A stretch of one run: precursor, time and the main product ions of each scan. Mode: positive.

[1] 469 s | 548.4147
m/z (Th) | Intensity
--- | ---
548.4072 | 100
539.8922 | 34
540.3947 | 19
540.8938 | 8
542.8784 | 7
542.3734 | 6
133.0847 | 5
541.3987 | 4
543.3712 | 4
177.1107 | 3
109.1017 | 2
139.1485 | 2
545.3755 | 2
97.0984 | 2
155.0978 | 2
471.3580 | 2
137.1358 | 2
406.2509 | 2

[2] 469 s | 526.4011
m/z (Th) | Intensity
--- | ---
517.8815 | 100
518.3819 | 76
520.3582 | 36
523.3503 | 30
133.0849 | 29
518.8839 | 22
392.7463 | 12
437.2315 | 11
521.3552 | 11
221.1396 | 11
524.4000 | 11
524.3646 | 11
519.3831 | 8
524.4474 | 7
177.1106 | 7
520.8651 | 7
109.1017 | 7
265.1639 | 7

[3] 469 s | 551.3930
m/z (Th) | Intensity
--- | ---
548.4082 | 100
548.9097 | 71
551.3880 | 62
549.4047 | 62
540.3948 | 46
539.8918 | 37
542.3762 | 26
540.8972 | 23
542.8706 | 20
406.2437 | 15
525.2873 | 11
471.3656 | 10
311.2964 | 9
463.2636 | 9
541.3939 | 9
221.1384 | 8
232.1290 | 8
339.3275 | 8

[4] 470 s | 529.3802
m/z (Th) | Intensity
--- | ---
526.3931 | 100
526.8976 | 74
529.3737 | 67
517.8804 | 48
518.3842 | 47
527.3963 | 32
520.3583 | 30
520.8630 | 26
518.8847 | 21
133.0865 | 16
521.3531 | 14
392.7453 | 13
177.1118 | 9
519.3855 | 9
221.1338 | 8
395.2271 | 7
406.3876 | 7
153.1676 | 6

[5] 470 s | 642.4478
m/z (Th) | Intensity
--- | ---
311.2934 | 100
642.4422 | 84
312.2927 | 35
133.0847 | 19
117.0918 | 13
559.4180 | 13
638.9634 | 13
269.7265 | 11
634.4384 | 11
638.5132 | 10
111.0452 | 9
633.9193 | 9
155.0706 | 9
634.9112 | 9
637.4015 | 9
177.1128 | 8
153.0618 | 8
155.1052 | 7

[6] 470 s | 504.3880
m/z (Th) | Intensity
--- | ---
495.8681 | 100
496.3689 | 54
498.3432 | 26
498.8490 | 18
496.8649 | 11
383.3082 | 10
133.0836 | 9
254.1410 | 8
177.1135 | 8
370.7334 | 8
497.3781 | 7
427.3395 | 6
245.1360 | 6
371.2438 | 6
499.3477 | 6
362.2231 | 5
276.1524 | 5
373.2175 | 5

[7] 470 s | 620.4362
m/z (Th) | Intensity
--- | ---
311.2932 | 100
620.4291 | 86
612.4136 | 22
312.2985 | 14
611.9124 | 10
616.9155 | 8
133.0860 | 8
612.9210 | 7
99.0463 | 6
485.2503 | 6
131.0683 | 6
617.3969 | 5
618.3175 | 5
436.1809 | 5
95.0499 | 5
156.0698 | 4
171.1095 | 4
173.0813 | 4

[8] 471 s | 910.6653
m/z (Th) | Intensity
--- | ---
910.6524 | 100
906.6982 | 11
907.6955 | 4
485.2471 | 3
621.4123 | 2
232.2039 | 2
122.0958 | 2
378.3500 | 2
383.3132 | 2
775.5631 | 2
173.1544 | 1
362.3379 | 1
115.0754 | 1
505.3415 | 1
690.4547 | 1
907.7833 | 1
115.1110 | 1
394.2284 | 1

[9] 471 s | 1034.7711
m/z (Th) | Intensity
--- | ---
486.2507 | 100
485.2462 | 67
117.0911 | 61
573.2994 | 59
133.0924 | 53
1017.7305 | 49
361.2148 | 47
488.2783 | 41
542.3365 | 41
125.1329 | 39
177.1102 | 39
501.2138 | 39
762.2439 | 39
339.3236 | 37
383.3463 | 37
952.6417 | 37
463.2531 | 33
1031.6196 | 31

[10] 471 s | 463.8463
m/z (Th) | Intensity
--- | ---
383.3112 | 100
455.3298 | 35
463.8417 | 31
384.3134 | 30
214.1514 | 28
243.1716 | 24
455.8233 | 17
173.1522 | 11
115.1115 | 10
453.8442 | 9
133.0850 | 9
272.1994 | 8
301.2174 | 8
452.8475 | 8
453.3445 | 7
456.3259 | 7
289.2346 | 7
340.2033 | 7

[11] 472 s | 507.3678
m/z (Th) | Intensity
--- | ---
504.8822 | 100
495.8643 | 82
496.3686 | 80
507.3612 | 79
504.3802 | 75
498.3431 | 66
498.8459 | 33
496.8688 | 32
505.3839 | 22
177.1106 | 18
373.2087 | 16
370.7309 | 15
133.0820 | 10
349.1748 | 9
427.3373 | 9
487.3534 | 9
295.6833 | 8
499.3461 | 8

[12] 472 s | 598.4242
m/z (Th) | Intensity
--- | ---
311.2933 | 100
312.2953 | 26
589.8995 | 20
590.4140 | 16
592.3837 | 11
595.4210 | 10
592.8797 | 6
137.1371 | 5
263.1484 | 5
178.1131 | 4
568.4417 | 4
590.9071 | 4
111.1238 | 4
131.0686 | 4
141.0811 | 4
302.1523 | 4
371.2322 | 4
377.2243 | 4

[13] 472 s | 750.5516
m/z (Th) | Intensity
--- | ---
746.5894 | 100
173.1526 | 83
231.1967 | 78
269.7167 | 56
747.5900 | 56
729.5565 | 51
115.1108 | 43
117.0891 | 40
347.2716 | 39
289.2369 | 37
405.3193 | 37
480.3867 | 35
233.1699 | 34
243.1721 | 34
748.5874 | 34
134.0866 | 32
744.0550 | 29
290.2386 | 28

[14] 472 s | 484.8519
m/z (Th) | Intensity
--- | ---
473.8548 | 100
476.3311 | 89
474.3545 | 59
482.3671 | 57
476.8344 | 37
482.8694 | 28
177.1096 | 24
351.1958 | 24
474.8564 | 22
477.3349 | 16
348.7206 | 14
221.1387 | 13
133.0838 | 12
465.3370 | 11
351.7043 | 11
254.1399 | 10
340.2128 | 10
340.7039 | 10

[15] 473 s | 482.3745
m/z (Th) | Intensity
--- | ---
473.8532 | 100
474.3546 | 85
482.3673 | 79
476.3300 | 59
476.8313 | 37
477.3380 | 22
474.8578 | 16
340.2074 | 12
351.1998 | 11
133.0855 | 10
463.2613 | 10
340.7120 | 9
465.3387 | 9
383.3124 | 8
177.1088 | 7
437.2380 | 7
393.2084 | 7
480.4198 | 6

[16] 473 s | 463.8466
m/z (Th) | Intensity
--- | ---
383.3123 | 100
455.3250 | 66
463.8413 | 55
455.8288 | 41
454.3195 | 36
173.1524 | 36
456.3239 | 31
214.1540 | 28
243.1750 | 27
452.8500 | 25
384.3150 | 24
231.1935 | 23
453.3517 | 23
115.1116 | 19
329.1844 | 18
174.1555 | 17
221.1387 | 17
272.1957 | 17

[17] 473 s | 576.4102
m/z (Th) | Intensity
--- | ---
311.2934 | 100
567.8887 | 31
312.2997 | 26
568.3868 | 22
133.0870 | 15
571.3785 | 11
177.1142 | 10
568.8989 | 8
337.1044 | 6
571.8729 | 6
573.8853 | 6
377.2090 | 6
570.3728 | 6
208.1026 | 5
100.0470 | 4
565.3035 | 4
134.0903 | 4
223.0075 | 4

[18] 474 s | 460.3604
m/z (Th) | Intensity
--- | ---
454.3182 | 100
451.8397 | 96
383.3110 | 86
455.3266 | 56
452.8418 | 51
452.3415 | 49
361.3264 | 46
453.3518 | 43
454.8183 | 27
298.7346 | 22
318.2033 | 21
455.8234 | 20
378.3559 | 20
243.1729 | 17
460.3588 | 17
318.6979 | 17
329.6934 | 17
326.7101 | 16

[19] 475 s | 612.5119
m/z (Th) | Intensity
--- | ---
595.4767 | 100
596.4783 | 25
371.2269 | 15
221.1375 | 13
313.3055 | 13
597.4877 | 10
177.1089 | 10
595.5616 | 9
133.0834 | 9
265.1595 | 9
314.3165 | 8
602.3907 | 8
327.1841 | 7
609.8895 | 7
125.1286 | 6
355.0823 | 6
610.9051 | 6
365.6573 | 6

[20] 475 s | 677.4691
m/z (Th) | Intensity
--- | ---
365.1375 | 100
337.1087 | 32
366.1436 | 30
171.1435 | 20
267.1566 | 18
635.7685 | 18
233.0860 | 17
260.1098 | 17
465.3109 | 17
253.1319 | 16
485.2478 | 16
223.1591 | 15
367.1376 | 15
425.8790 | 15
650.7494 | 15
675.4835 | 11

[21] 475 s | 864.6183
m/z (Th) | Intensity
--- | ---
864.6089 | 100
860.6578 | 23
861.6598 | 9
862.6633 | 3
669.0688 | 2
551.6694 | 2
739.4570 | 2
312.3046 | 2
667.3523 | 2
161.1199 | 2
214.9003 | 2
709.4398 | 2
843.6117 | 2
851.4096 | 2
859.5471 | 2
115.0734 | 2
228.1346 | 2
269.2339 | 2

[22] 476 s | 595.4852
m/z (Th) | Intensity
--- | ---
133.0845 | 100
313.3082 | 67
371.2256 | 60
177.1126 | 55
357.3375 | 38
265.1635 | 27
221.1371 | 23
283.1762 | 18
311.2883 | 18
239.1487 | 17
420.3821 | 17
593.3480 | 17
141.1622 | 15
463.3996 | 15
269.2841 | 14
327.2012 | 14
113.1344 | 13
295.1912 | 13

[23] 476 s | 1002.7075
m/z (Th) | Intensity
--- | ---
311.2921 | 100
1002.6943 | 91
312.2985 | 23
985.6600 | 9
986.6635 | 6
99.0467 | 6
313.3022 | 5
133.0920 | 3
863.6116 | 3
156.0773 | 3
226.1956 | 3
111.0413 | 3
155.0754 | 3
631.3390 | 3
129.0507 | 3
171.1364 | 3
270.8540 | 3
312.3629 | 3

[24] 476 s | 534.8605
m/z (Th) | Intensity
--- | ---
311.2938 | 100
534.8545 | 65
532.3745 | 47
524.3632 | 26
526.3389 | 24
523.8676 | 22
526.3876 | 15
526.8424 | 13
532.8798 | 13
312.2955 | 12
525.3999 | 12
527.8362 | 11
296.1519 | 10
169.0637 | 9
411.2644 | 9
127.0372 | 9
313.2948 | 9
530.4109 | 9

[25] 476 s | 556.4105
m/z (Th) | Intensity
--- | ---
311.2930 | 100
556.4034 | 58
547.8917 | 24
312.2957 | 21
548.3977 | 17
548.8828 | 9
550.3747 | 5
133.0825 | 5
134.0903 | 5
549.3934 | 5
554.4097 | 5
163.1475 | 4
282.2802 | 4
131.0800 | 4
109.1002 | 3
268.2656 | 3
333.1879 | 3
501.2218 | 3

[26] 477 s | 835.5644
m/z (Th) | Intensity
--- | ---
529.2816 | 100
773.7975 | 80
428.3272 | 74
269.7230 | 71
151.1223 | 69
519.3018 | 66
833.5314 | 63
365.1309 | 57
588.2496 | 57
611.1707 | 57
663.1873 | 57
827.2119 | 57
383.2799 | 54
411.1997 | 54
442.3519 | 54
490.7942 | 54
773.0401 | 54
778.3115 | 54

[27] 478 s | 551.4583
m/z (Th) | Intensity
--- | ---
551.4506 | 100
133.0850 | 84
327.1997 | 76
177.1109 | 38
427.3383 | 29
313.3067 | 29
161.1180 | 18
507.4243 | 16
221.1389 | 15
178.1121 | 15
471.3595 | 13
127.1476 | 13
357.3340 | 12
239.1490 | 12
269.2825 | 12
419.3740 | 12
311.2926 | 10
117.0896 | 10

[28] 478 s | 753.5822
m/z (Th) | Intensity
--- | ---
752.0746 | 100
173.1514 | 94
751.5752 | 76
269.7169 | 52
753.5732 | 49
231.1924 | 35
133.0830 | 33
339.3249 | 31
115.1117 | 30
233.1740 | 29
298.7389 | 29
289.2339 | 29
117.0918 | 25
214.1555 | 24
272.1978 | 23
327.7604 | 23
221.1360 | 21
328.2628 | 21

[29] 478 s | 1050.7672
m/z (Th) | Intensity
--- | ---
311.2926 | 100
1050.7555 | 59
312.2938 | 24
529.2798 | 11
1048.5946 | 9
1047.7168 | 9
919.6068 | 8
964.5875 | 6
113.0582 | 5
1047.6312 | 5
310.9344 | 5
412.8262 | 5
175.1327 | 5
313.3033 | 5
467.1348 | 5
587.2809 | 5
337.1042 | 4
463.2786 | 4

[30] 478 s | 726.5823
m/z (Th) | Intensity
--- | ---
709.5407 | 100
710.5466 | 42
711.5547 | 38
339.3260 | 35
133.0860 | 32
383.3543 | 31
365.1276 | 27
177.1120 | 19
603.4297 | 18
665.5255 | 18
337.1030 | 17
459.2792 | 17
185.1273 | 16
411.2401 | 15
222.8798 | 15
265.1643 | 15
712.5611 | 15
109.1045 | 13

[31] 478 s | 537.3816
m/z (Th) | Intensity
--- | ---
311.2920 | 100
534.3953 | 32
534.8948 | 31
312.2964 | 25
525.8774 | 22
535.3996 | 18
526.3799 | 16
528.3584 | 16
528.8552 | 12
531.8992 | 10
133.0839 | 7
529.3597 | 7
427.3339 | 6
526.8823 | 6
443.3710 | 5
532.3925 | 5
174.0740 | 5
134.0868 | 4

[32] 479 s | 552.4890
m/z (Th) | Intensity
--- | ---
552.4812 | 100
507.4209 | 25
427.3357 | 13
428.3446 | 12
311.2950 | 11
283.1716 | 11
133.0853 | 11
269.2819 | 10
177.1100 | 9
313.3115 | 9
508.4247 | 9
327.2006 | 9
357.3362 | 8
471.3675 | 7
328.2050 | 6
312.3031 | 5
101.0597 | 5
359.7237 | 5

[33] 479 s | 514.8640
m/z (Th) | Intensity
--- | ---
311.2941 | 100
512.3773 | 34
503.8640 | 21
312.2959 | 19
512.8816 | 15
506.3452 | 14
506.8398 | 12
504.3680 | 8
507.3407 | 7
504.8705 | 6
267.2662 | 5
313.3012 | 5
320.1857 | 5
371.2420 | 4
416.2669 | 4
503.7532 | 4
507.8401 | 4
175.0906 | 4

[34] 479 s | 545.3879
m/z (Th) | Intensity
--- | ---
545.3807 | 100
543.2276 | 23
449.3840 | 17
311.2965 | 12
204.9967 | 10
434.9817 | 9
161.9764 | 9
206.1426 | 8
514.8218 | 8
162.9857 | 8
235.1604 | 8
206.9984 | 8
456.8491 | 8
93.0659 | 7
131.0845 | 7
153.1577 | 7
171.1225 | 7
542.5957 | 7

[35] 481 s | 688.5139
m/z (Th) | Intensity
--- | ---
688.5038 | 100
685.5536 | 6
684.5572 | 6
668.5298 | 4
133.0838 | 3
435.2265 | 3
667.5010 | 3
669.5259 | 2
117.0911 | 2
233.1737 | 2
534.3286 | 2
686.5652 | 2
95.0829 | 2
189.0432 | 2
430.3790 | 2
119.0961 | 2
175.1327 | 2
429.2702 | 2

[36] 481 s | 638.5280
m/z (Th) | Intensity
--- | ---
638.5190 | 100
621.4907 | 42
622.4958 | 18
133.0846 | 8
339.3263 | 7
371.2235 | 7
623.4965 | 6
177.1102 | 6
265.1651 | 6
111.1160 | 5
383.3503 | 4
559.4209 | 4
295.3010 | 4
221.1355 | 3
153.1626 | 3
97.1008 | 3
310.1987 | 3
384.3560 | 3

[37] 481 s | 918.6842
m/z (Th) | Intensity
--- | ---
918.6705 | 100
311.2937 | 84
312.2959 | 27
789.9852 | 18
677.9789 | 13
321.9291 | 9
341.9358 | 6
453.9525 | 6
565.9672 | 5
313.2993 | 5
433.9419 | 5
901.6413 | 4
563.9663 | 4
657.9709 | 4
413.9296 | 3
454.9388 | 3
545.9569 | 3
903.6412 | 3

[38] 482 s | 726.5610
m/z (Th) | Intensity
--- | ---
709.5455 | 100
133.0854 | 53
710.5524 | 43
363.9670 | 33
366.1341 | 29
712.5493 | 29
349.1947 | 27
571.0993 | 27
274.1721 | 24
329.2043 | 22
541.3322 | 22
157.1297 | 21
275.2563 | 21
436.2266 | 21
483.3440 | 21
501.8096 | 21
573.2965 | 21
644.5759 | 21

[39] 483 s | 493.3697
m/z (Th) | Intensity
--- | ---
484.8474 | 100
493.3628 | 91
484.3481 | 84
173.1511 | 61
481.8735 | 59
301.2162 | 58
482.3721 | 54
214.1535 | 40
485.3498 | 38
272.1968 | 36
231.1936 | 34
117.0893 | 34
490.3852 | 30
115.1114 | 25
185.1281 | 21
490.8870 | 18
233.1723 | 17
485.8513 | 15

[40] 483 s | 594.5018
m/z (Th) | Intensity
--- | ---
594.4937 | 100
577.4645 | 80
578.4690 | 38
327.2001 | 15
133.0835 | 15
177.1115 | 11
339.3222 | 8
383.3504 | 8
471.3675 | 7
221.1378 | 6
489.4137 | 5
579.4775 | 5
265.1620 | 5
472.3661 | 5
111.1160 | 4
534.4542 | 4
309.1910 | 4
533.4471 | 4

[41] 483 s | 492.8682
m/z (Th) | Intensity
--- | ---
492.8617 | 100
484.3474 | 80
481.8697 | 59
482.3717 | 48
173.1514 | 46
484.8510 | 40
115.1104 | 33
482.8732 | 25
490.8836 | 24
231.1946 | 23
214.1530 | 20
243.1760 | 18
490.3834 | 17
117.0910 | 17
485.3477 | 16
272.1949 | 14
327.7575 | 11
298.7390 | 11

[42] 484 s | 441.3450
m/z (Th) | Intensity
--- | ---
354.3108 | 100
439.3074 | 93
220.0957 | 86
304.2227 | 83
290.8217 | 76
239.1499 | 72
168.0984 | 69
371.1674 | 69
243.9578 | 66
421.3770 | 52

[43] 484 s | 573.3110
m/z (Th) | Intensity
--- | ---
573.3038 | 100
177.1117 | 10
494.4430 | 10
540.0197 | 8
133.0839 | 8
544.0142 | 8
211.0298 | 8
142.9411 | 8
232.1277 | 8
361.2679 | 7
493.4158 | 7
254.0055 | 7
283.1696 | 7
295.3076 | 7
245.1362 | 7
317.2381 | 7
144.9352 | 6
218.0916 | 6

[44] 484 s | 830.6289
m/z (Th) | Intensity
--- | ---
830.6218 | 100
311.2926 | 96
312.2976 | 33
813.5889 | 10
313.3019 | 8
814.6052 | 6
133.0848 | 4
827.0048 | 4
443.3633 | 3
233.1739 | 2
815.5923 | 2
453.3588 | 2
573.2954 | 2
513.3481 | 2
307.2471 | 2
309.2741 | 2
323.8874 | 2
459.3473 | 2

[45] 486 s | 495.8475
m/z (Th) | Intensity
--- | ---
492.8611 | 100
493.3604 | 88
484.3485 | 82
484.8535 | 71
493.8651 | 38
173.1523 | 36
115.1106 | 33
485.3492 | 33
231.1952 | 31
243.1733 | 26
214.1544 | 22
185.1319 | 22
272.1943 | 21
301.2158 | 18
429.2789 | 12
487.3235 | 12
117.0904 | 12
174.1556 | 11

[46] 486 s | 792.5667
m/z (Th) | Intensity
--- | ---
507.2737 | 100
312.2929 | 77
789.6052 | 47
313.3018 | 44
314.3091 | 36
692.4885 | 36
788.6047 | 35
367.2896 | 32
497.8625 | 32
772.5771 | 32
685.7454 | 31
446.8544 | 30
783.0002 | 30
296.1793 | 26
341.2674 | 26
724.6688 | 26
179.0004 | 25
301.1406 | 25

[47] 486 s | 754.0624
m/z (Th) | Intensity
--- | ---
752.0737 | 100
751.5717 | 90
173.1529 | 15
175.1305 | 10
231.1926 | 10
115.1121 | 10
745.5501 | 9
117.0907 | 6
750.4966 | 6
743.0605 | 5
365.1271 | 5
233.1725 | 5
743.5609 | 5
174.1594 | 4
750.4110 | 4
751.0295 | 4
752.1700 | 4
463.3635 | 3

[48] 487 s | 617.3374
m/z (Th) | Intensity
--- | ---
538.4641 | 100
286.2355 | 37
529.4270 | 37
179.0510 | 36
297.2786 | 36
497.3943 | 36
131.0072 | 34
309.1270 | 33
537.3688 | 33
601.3755 | 33
200.0933 | 31
406.3001 | 30
101.0597 | 29
175.1353 | 29
190.8956 | 29
217.1178 | 29
239.0818 | 29
283.2564 | 29

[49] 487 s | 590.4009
m/z (Th) | Intensity
--- | ---
510.4376 | 100
493.4079 | 98
494.4098 | 32
511.4421 | 28
512.4260 | 15
515.3931 | 15
577.4672 | 15
221.1439 | 14
283.1763 | 11
510.3701 | 10
324.2343 | 9
199.1691 | 8
588.4041 | 8
265.1615 | 8
365.1322 | 8
277.1430 | 7
304.9477 | 7
327.2003 | 7

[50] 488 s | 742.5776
m/z (Th) | Intensity
--- | ---
311.2931 | 100
312.2943 | 16
231.1932 | 14
725.5356 | 13
214.1532 | 12
173.1526 | 11
347.2770 | 10
269.7199 | 10
289.2333 | 9
233.1732 | 7
726.5445 | 7
115.1090 | 6
115.0775 | 5
243.1748 | 4
117.0911 | 4
298.7405 | 4
177.1148 | 4
327.7567 | 4

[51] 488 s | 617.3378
m/z (Th) | Intensity
--- | ---
617.3303 | 100
538.4619 | 11
513.3761 | 8
539.4698 | 8
537.4402 | 8
142.9362 | 7
243.1188 | 7
537.3712 | 6
498.3934 | 6
426.3287 | 5
493.4101 | 5
497.3812 | 5
124.0832 | 5
272.7058 | 5
615.4658 | 5
577.8754 | 5
107.0026 | 4
171.1329 | 4

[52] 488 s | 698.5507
m/z (Th) | Intensity
--- | ---
311.2930 | 100
312.2966 | 25
681.5134 | 16
603.4467 | 7
133.0861 | 5
682.5153 | 5
617.3337 | 5
694.9995 | 5
618.3270 | 5
559.4193 | 4
251.0450 | 4
488.4143 | 3
111.0798 | 3
289.1693 | 3
302.1142 | 3
109.1017 | 3
243.1447 | 3
536.0393 | 3

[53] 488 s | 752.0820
m/z (Th) | Intensity
--- | ---
752.0738 | 100
173.1516 | 24
748.5222 | 17
231.1949 | 15
749.4077 | 13
233.1715 | 13
115.1114 | 12
749.5361 | 12
117.0916 | 7
750.4036 | 7
311.2169 | 6
617.3342 | 6
745.5452 | 6
349.2528 | 5
743.5590 | 5
118.0922 | 5
175.1331 | 5
347.2676 | 5

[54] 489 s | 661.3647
m/z (Th) | Intensity
--- | ---
661.3564 | 100
659.4694 | 10
541.4091 | 8
239.0811 | 7
610.9225 | 7
542.4155 | 6
265.1023 | 6
582.4948 | 6
616.4445 | 6
221.0698 | 5
142.9357 | 5
513.3790 | 4
287.1422 | 4
402.9285 | 4
237.0685 | 4
538.4697 | 4
657.5264 | 4
328.2633 | 4

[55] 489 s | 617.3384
m/z (Th) | Intensity
--- | ---
538.4663 | 100
537.4333 | 75
243.1167 | 52
497.3737 | 52
239.0881 | 49
537.3717 | 49
101.0587 | 43
572.9249 | 41
171.1016 | 38
185.1353 | 38
117.0932 | 37
195.0600 | 35
574.9016 | 35
193.0457 | 33
438.3509 | 33
566.3860 | 33
133.0870 | 32
151.0343 | 32

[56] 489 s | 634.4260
m/z (Th) | Intensity
--- | ---
554.4611 | 100
555.4603 | 74
537.4352 | 51
559.4175 | 35
538.4409 | 22
556.4574 | 16
311.2881 | 12
165.0907 | 11
299.2871 | 10
387.8670 | 10
272.6959 | 10
301.2094 | 10
211.2375 | 10
271.9347 | 10
290.1572 | 9
572.9392 | 9
255.2319 | 9
299.1289 | 9

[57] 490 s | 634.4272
m/z (Th) | Intensity
--- | ---
554.4614 | 100
555.4656 | 35
537.4329 | 34
559.4185 | 21
311.2951 | 15
556.4683 | 12
538.4428 | 12
327.2014 | 11
539.4391 | 7
312.2949 | 7
141.1104 | 5
175.1303 | 5
173.1597 | 4
206.1284 | 4
359.7803 | 4
384.7489 | 4
423.3590 | 4
545.3270 | 4

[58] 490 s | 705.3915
m/z (Th) | Intensity
--- | ---
705.3812 | 100
585.4354 | 38
703.5022 | 37
365.1354 | 21
586.4397 | 20
694.9929 | 11
239.0844 | 11
695.5036 | 11
587.4304 | 10
243.1169 | 9
151.0304 | 9
625.4809 | 8
221.0739 | 8
343.2462 | 7
282.2534 | 7
295.6867 | 7
417.2411 | 7
339.7009 | 6

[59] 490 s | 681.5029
m/z (Th) | Intensity
--- | ---
681.4940 | 100
603.4418 | 71
365.1350 | 65
559.4186 | 54
598.4856 | 43
599.4912 | 29
604.4466 | 29
337.1063 | 24
679.3523 | 20
366.1380 | 20
560.4233 | 19
605.4586 | 16
133.0828 | 16
177.1097 | 16
678.3375 | 14
582.4977 | 14
673.4723 | 12
679.3393 | 12

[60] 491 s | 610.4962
m/z (Th) | Intensity
--- | ---
311.2951 | 100
610.4877 | 65
312.2979 | 42
593.4633 | 18
313.3030 | 17
594.4587 | 13
595.4683 | 11
431.8897 | 7
555.9053 | 7
143.1113 | 7
507.0292 | 7
117.0846 | 6
453.2568 | 6
500.3274 | 6
572.9203 | 6
239.1835 | 6
314.2984 | 6
221.1379 | 6

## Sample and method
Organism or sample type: Homo sapiens
Acquired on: maXis
Sample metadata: material: skin swab
Title: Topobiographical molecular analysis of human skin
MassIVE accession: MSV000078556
